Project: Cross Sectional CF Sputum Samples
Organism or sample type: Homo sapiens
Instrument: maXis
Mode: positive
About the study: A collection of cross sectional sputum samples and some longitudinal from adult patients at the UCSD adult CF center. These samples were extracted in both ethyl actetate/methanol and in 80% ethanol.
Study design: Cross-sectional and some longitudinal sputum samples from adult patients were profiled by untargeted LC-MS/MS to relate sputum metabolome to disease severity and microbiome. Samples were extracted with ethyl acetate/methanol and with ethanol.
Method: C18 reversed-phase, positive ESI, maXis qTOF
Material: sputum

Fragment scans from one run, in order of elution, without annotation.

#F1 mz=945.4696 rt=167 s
131.0773	8%
204.0872	7%
230.1128	10%
243.1042	8%
300.1515	7%
366.1808	10%
382.2043	6%
398.2039	7%
400.2147	8%
416.2139	100%
417.2169	17%
482.2144	7%
511.2477	15%
529.2563	8%
530.2636	7%
545.2577	10%
645.3182	7%
697.3494	6%
702.3339	8%
798.4207	8%
926.4498	6%
945.4697	40%

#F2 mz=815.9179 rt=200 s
116.0662	11%
209.0977	11%
226.1177	10%
314.1365	12%
364.1588	10%
371.7203	12%
509.2019	10%
520.6053	14%
540.7357	11%
577.2600	10%
580.2969	10%
598.9872	11%
602.2759	11%
642.2849	10%
656.3468	11%
699.9297	13%
705.2728	10%
718.4157	10%
744.7997	11%
758.9338	10%
813.3767	16%
815.9182	100%

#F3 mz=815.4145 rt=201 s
141.0654	10%
157.1021	10%
164.0612	10%
185.0950	10%
205.0926	10%
211.1349	15%
258.1438	10%
312.1980	10%
363.1767	14%
425.2175	10%
464.8979	13%
503.7793	14%
530.2151	10%
541.2764	11%
668.3951	11%
714.9774	10%
757.3297	13%
762.3930	10%
812.3765	14%
812.4482	18%
813.4395	12%
815.4213	100%

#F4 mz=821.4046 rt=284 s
111.0711	15%
120.0790	23%
159.0885	15%
223.1552	28%
224.1580	21%
235.1662	13%
248.0224	14%
251.1494	100%
251.1953	16%
252.1504	24%
254.1922	15%
325.1826	14%
401.2025	31%
471.8075	14%
544.3150	14%
550.7669	15%
570.3030	14%
596.3387	19%
609.7290	14%
682.0014	14%
720.4153	14%
747.3953	14%

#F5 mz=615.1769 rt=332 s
110.0698	10%
120.0839	11%
135.0014	9%
155.1243	11%
193.0032	9%
212.1067	10%
249.1087	10%
270.1393	10%
273.0189	9%
274.0908	9%
295.1011	10%
296.1265	10%
297.1605	11%
310.2657	12%
366.0365	9%
410.7656	9%
418.4564	9%
436.8497	11%
449.3300	10%
556.1567	21%
556.2434	10%
615.1794	100%

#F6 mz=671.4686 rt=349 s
84.0824	16%
120.0796	21%
129.1023	27%
141.1127	14%
159.0710	14%
169.0968	31%
186.1227	100%
187.1264	28%
193.0971	17%
222.1090	18%
223.1501	18%
383.3697	16%
404.2483	39%
428.3019	14%
435.3377	20%
437.3259	14%
453.3329	16%
536.3162	15%
548.4136	25%
566.4271	41%
567.4233	19%
671.4700	36%

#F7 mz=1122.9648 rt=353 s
99.9742	13%
131.8660	17%
152.9753	14%
173.0734	12%
188.1405	14%
215.1378	100%
216.1453	19%
256.1676	13%
274.0877	12%
279.2160	13%
347.2251	13%
366.1267	18%
367.1735	11%
408.2275	17%
415.2260	12%
484.3168	11%
623.1591	15%
785.4658	10%
840.1903	13%
871.4771	10%
929.4588	10%
1069.4066	10%

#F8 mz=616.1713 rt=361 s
86.0625	17%
86.0994	16%
101.1043	16%
110.0695	36%
166.0610	19%
173.1334	16%
210.0733	21%
276.1317	17%
285.1229	18%
289.0976	19%
360.9752	18%
437.1985	86%
438.1949	28%
445.3146	16%
479.7684	17%
501.0968	16%
505.0652	18%
543.2253	15%
557.1624	59%
558.1710	22%
614.1759	29%
616.1740	100%

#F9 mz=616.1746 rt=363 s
53.8954	13%
86.0976	10%
129.1002	10%
135.0120	10%
140.0662	11%
200.1437	10%
218.9768	11%
220.8990	10%
221.0202	13%
276.9121	11%
320.8027	11%
437.2034	37%
438.1848	10%
479.9126	10%
498.1696	10%
529.1221	12%
543.1451	11%
548.6091	10%
557.1675	53%
558.1694	25%
614.1866	14%
616.1717	100%

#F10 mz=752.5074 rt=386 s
84.0751	4%
140.0662	4%
142.9536	4%
146.9877	5%
167.0129	3%
173.0891	3%
184.0780	5%
228.1370	3%
272.1690	3%
307.1886	3%
313.8232	4%
337.1044	11%
337.1677	4%
338.1192	8%
338.3011	41%
339.3011	11%
374.8392	3%
437.1912	100%
438.1960	17%
439.1935	5%
505.3293	3%
513.3466	4%

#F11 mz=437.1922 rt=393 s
98.0732	9%
109.1001	15%
133.0672	12%
152.0106	12%
171.0369	12%
193.0171	14%
199.1494	10%
204.0152	9%
210.0764	10%
230.9743	9%
240.8513	9%
254.2177	12%
264.2612	9%
294.3539	8%
300.9801	16%
303.1156	9%
303.7490	11%
305.1225	15%
307.9173	10%
339.1893	12%
417.2092	8%
437.1939	100%

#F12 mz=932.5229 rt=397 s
104.1046	4%
110.0677	5%
140.0662	4%
146.9841	8%
156.1386	4%
164.9895	4%
338.0881	4%
340.3251	5%
372.1497	4%
394.0734	4%
437.1809	7%
459.2490	13%
461.2536	4%
517.6252	4%
518.3214	100%
518.3917	6%
519.3223	30%
519.4165	5%
520.3326	8%
541.3416	5%
711.0869	4%
795.4700	4%

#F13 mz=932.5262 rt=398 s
86.0977	4%
146.9867	5%
332.3232	4%
336.6533	5%
378.3924	5%
408.9429	4%
422.0921	5%
433.2264	5%
437.1935	10%
459.2497	20%
461.2433	5%
476.2740	19%
476.3246	5%
477.2743	9%
496.3328	4%
518.3217	100%
519.3238	25%
520.3257	10%
534.3252	5%
539.1980	6%
548.1951	4%
572.2611	6%

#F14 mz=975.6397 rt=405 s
100.9246	12%
104.1079	13%
104.1290	10%
166.0587	9%
178.0410	12%
378.6516	12%
390.8719	10%
459.2406	15%
462.2664	9%
476.0751	13%
479.3207	10%
496.3381	100%
496.4025	9%
496.9543	12%
497.3387	49%
518.3228	77%
519.3214	30%
522.0129	9%
522.3447	19%
528.8207	10%
549.2988	9%
728.3130	9%

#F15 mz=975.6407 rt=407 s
104.1081	7%
184.0705	28%
198.0848	6%
216.0977	7%
404.0012	6%
459.2431	21%
478.3238	7%
496.3382	100%
497.3384	35%
498.3369	17%
518.3177	41%
519.1901	8%
519.3210	20%
520.3320	8%
522.3499	17%
523.3615	11%
524.2635	11%
540.0753	8%
544.3339	13%
545.3438	20%
568.3160	7%
751.2540	7%

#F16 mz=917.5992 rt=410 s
216.0569	6%
266.2805	6%
308.3026	11%
339.2890	38%
339.3378	7%
340.2917	9%
385.4315	6%
419.2581	10%
438.2987	41%
439.2995	16%
440.3056	8%
462.2985	15%
463.3027	9%
480.3075	100%
481.3087	33%
482.2629	16%
482.3124	16%
482.3567	7%
483.2667	6%
483.3516	6%
502.2768	6%
518.3177	8%

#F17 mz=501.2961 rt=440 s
86.1031	3%
89.0590	3%
103.0586	4%
127.1493	3%
133.0844	5%
164.0027	5%
177.1070	5%
195.0009	8%
216.0975	3%
247.1993	5%
291.2330	5%
339.2514	3%
341.3017	10%
342.3043	5%
359.1982	6%
442.3581	3%
443.2487	16%
443.3096	3%
461.2629	100%
462.2637	5%
486.2778	3%
487.3838	3%

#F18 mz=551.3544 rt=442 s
86.0949	8%
104.1048	9%
120.9678	8%
142.1323	8%
149.1321	11%
151.1465	11%
172.0757	7%
181.0856	11%
184.0728	25%
205.9819	8%
208.0011	8%
238.0304	10%
341.3105	8%
359.6848	7%
367.3378	11%
461.2652	14%
462.2591	16%
490.2742	8%
524.3495	9%
531.3787	9%
549.2982	8%
551.3534	100%

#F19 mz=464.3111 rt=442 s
83.0176	92%
95.0822	62%
98.0298	99%
111.0438	68%
115.0383	68%
123.1288	49%
151.0194	72%
171.0602	100%
199.0876	78%
217.1069	58%
224.0121	65%
288.8443	55%
292.3075	50%
310.3168	86%
312.1068	84%
321.1800	49%
337.1668	89%
338.1679	53%
371.2451	81%
392.3074	62%
461.3218	78%
462.3471	63%

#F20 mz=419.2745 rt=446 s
93.0731	6%
99.0876	6%
127.0327	13%
135.0765	5%
137.0871	5%
148.1165	4%
171.0601	5%
178.0434	6%
184.0724	5%
184.0913	7%
196.1448	5%
206.0845	6%
256.0941	5%
259.9066	4%
263.2407	5%
278.1107	5%
293.1383	10%
294.1387	6%
295.1693	7%
331.2075	5%
402.2683	5%
419.2733	100%

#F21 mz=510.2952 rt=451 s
81.0731	12%
83.0866	10%
119.9448	11%
122.8777	12%
124.9387	15%
155.0702	10%
156.1315	10%
167.9776	43%
168.9818	9%
171.0658	12%
181.9806	11%
184.0717	14%
226.0223	23%
321.2200	9%
333.0924	9%
367.3288	13%
435.2384	11%
449.2428	100%
450.2463	17%
507.3399	10%
508.3340	9%
510.2943	23%

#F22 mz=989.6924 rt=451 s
78.0482	5%
104.1070	9%
184.0710	10%
211.0431	4%
279.0837	4%
450.2376	4%
466.3195	6%
506.3644	11%
507.3619	5%
510.2883	7%
524.3702	100%
524.4339	7%
525.3730	46%
525.4185	8%
526.2769	6%
546.3591	6%
548.3960	4%
550.3824	4%
592.4385	4%
646.4091	4%
647.2535	4%
826.8937	5%

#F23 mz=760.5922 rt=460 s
104.1127	16%
116.0705	13%
146.9769	14%
184.0726	100%
184.0922	34%
185.0729	15%
186.0792	15%
230.9742	19%
264.0833	16%
292.9162	14%
330.1810	14%
337.1273	12%
396.3537	14%
515.0006	14%
517.2995	12%
523.1713	13%
530.3587	18%
534.0444	15%
562.8315	18%
574.4883	15%
590.2907	16%
614.9680	17%

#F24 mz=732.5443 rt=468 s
118.0189	14%
120.9677	10%
124.9953	10%
176.0622	12%
184.0724	100%
185.0764	11%
186.0683	15%
219.0825	10%
243.0837	14%
269.9399	11%
301.9980	11%
339.2821	28%
344.0647	10%
392.2914	13%
449.1234	11%
471.0130	10%
498.9808	10%
532.8825	14%
540.2271	12%
557.2745	12%
615.3325	10%
645.2402	11%

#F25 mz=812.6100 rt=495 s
87.0409	17%
104.1025	12%
138.0501	13%
157.0864	14%
176.0570	13%
184.0732	100%
185.0783	21%
204.0889	12%
207.9953	11%
270.9776	15%
312.0400	11%
317.2163	11%
412.8512	11%
567.1692	11%
589.0162	14%
626.8363	13%
724.4760	13%
752.7524	15%
797.4838	11%
810.3970	14%
810.5878	18%
812.6175	34%

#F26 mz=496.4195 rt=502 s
89.0668	10%
95.0862	8%
97.0992	8%
140.0639	7%
151.0093	12%
155.0007	8%
167.0413	28%
168.0688	9%
177.1143	8%
184.0701	9%
186.0550	9%
195.1275	8%
272.3233	8%
322.3454	17%
323.3430	11%
324.3456	8%
340.3492	10%
373.2246	7%
395.3415	8%
412.6538	9%
494.5646	100%
494.6525	9%

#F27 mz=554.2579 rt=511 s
119.0862	4%
134.1035	4%
143.0797	5%
162.9582	4%
184.0727	6%
208.1332	5%
246.8238	4%
311.1420	4%
316.1907	4%
325.1255	4%
335.9096	4%
370.3459	5%
379.2940	4%
391.1864	4%
395.7250	4%
419.1829	18%
420.1826	12%
439.8742	5%
522.9444	5%
542.6239	5%
545.3781	6%
554.2562	100%

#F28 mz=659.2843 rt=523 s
125.0378	9%
130.0893	11%
143.0821	9%
147.1218	11%
184.0755	13%
184.1025	11%
216.1767	12%
242.8549	12%
248.8049	9%
253.1003	9%
271.2682	8%
329.2502	9%
351.2266	100%
352.2277	14%
352.3301	10%
359.2068	11%
389.2114	9%
416.2539	9%
451.3051	13%
515.1548	10%
519.2418	10%
659.2880	23%

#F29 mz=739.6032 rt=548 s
87.9614	6%
104.1067	7%
135.1160	7%
146.9805	9%
184.0742	42%
225.1115	7%
226.9435	7%
255.3124	8%
270.1558	7%
377.3020	7%
381.2958	100%
381.3762	7%
382.2986	18%
383.3018	6%
385.2351	22%
386.2454	6%
400.0908	6%
439.3697	6%
535.4927	6%
681.4736	11%
683.5051	8%
695.4930	7%

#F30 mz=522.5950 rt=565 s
126.1205	13%
142.9015	11%
162.0511	17%
177.0584	11%
184.0735	9%
184.8829	17%
224.0185	10%
233.0154	11%
245.8506	9%
248.1406	10%
270.3202	11%
271.3206	13%
346.1151	9%
363.1738	11%
372.2347	12%
387.2100	10%
408.2039	12%
458.2109	11%
465.2361	11%
487.3846	11%
520.5751	9%
522.5954	100%
